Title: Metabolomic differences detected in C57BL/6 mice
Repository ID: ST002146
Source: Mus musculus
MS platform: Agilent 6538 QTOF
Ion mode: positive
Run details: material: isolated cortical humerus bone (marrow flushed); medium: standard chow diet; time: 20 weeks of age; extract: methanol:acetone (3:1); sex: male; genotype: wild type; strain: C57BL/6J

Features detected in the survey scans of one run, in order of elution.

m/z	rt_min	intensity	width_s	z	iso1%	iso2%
185.887	22.41	1.2e3	29	-	-	-
753.826	22.41	1.2e3	10	-	-	-
218.103	22.43	1.7e3	65	-	-	-
726.802	22.43	1.6e3	29	-	-	-
464.885	22.43	1.5e3	23	-	-	-
305.154	22.46	5.3e3	10	1	19	-
198.125	22.46	4.9e3	76	-	-	-
437.867	22.46	3.0e3	46	-	-	-
252.871	22.46	2.2e3	31	-	-	-
128.952	22.46	1.7e3	37	-	-	-
153.120	22.46	1.7e3	19	-	-	-
668.610	22.46	1.3e3	57	-	-	-
532.869	22.46	1.3e3	10	-	-	-
862.777	22.46	1.2e3	25	-	-	-
708.504	22.48	1.5e3	54	-	-	-
494.558	22.48	1.4e3	11	-	-	-
233.072	22.48	1.3e3	40	-	-	-
658.817	22.48	1.2e3	44	-	-	-
291.864	22.48	1.2e3	18	-	-	-
641.825	22.50	3.0e3	38	-	-	-
557.874	22.50	2.5e3	54	-	-	-
462.862	22.50	2.5e3	65	-	-	-
430.382	22.50	1.5e3	26	-	-	-
298.340	22.50	1.5e3	40	-	-	-
396.904	22.50	1.3e3	25	-	-	-
699.783	22.50	1.3e3	8	-	-	-
550.620	22.52	5.5e3	48	1	47	-
262.129	22.52	2.2e3	27	-	-	-
709.819	22.52	2.0e3	14	-	-	-
464.892	22.52	1.3e3	14	-	-	-
615.828	22.52	1.2e3	15	-	-	-
275.141	22.52	1.2e3	12	-	-	-
505.852	22.55	2.7e3	48	-	-	-
668.844	22.55	1.6e3	19	-	-	-
708.800	22.55	1.5e3	18	-	-	-
208.886	22.55	1.3e3	64	-	-	-
640.803	22.55	1.3e3	20	-	-	-
480.834	22.55	1.3e3	79	-	-	-
412.844	22.55	1.2e3	18	-	-	-
379.907	22.57	3.8e3	19	-	-	-
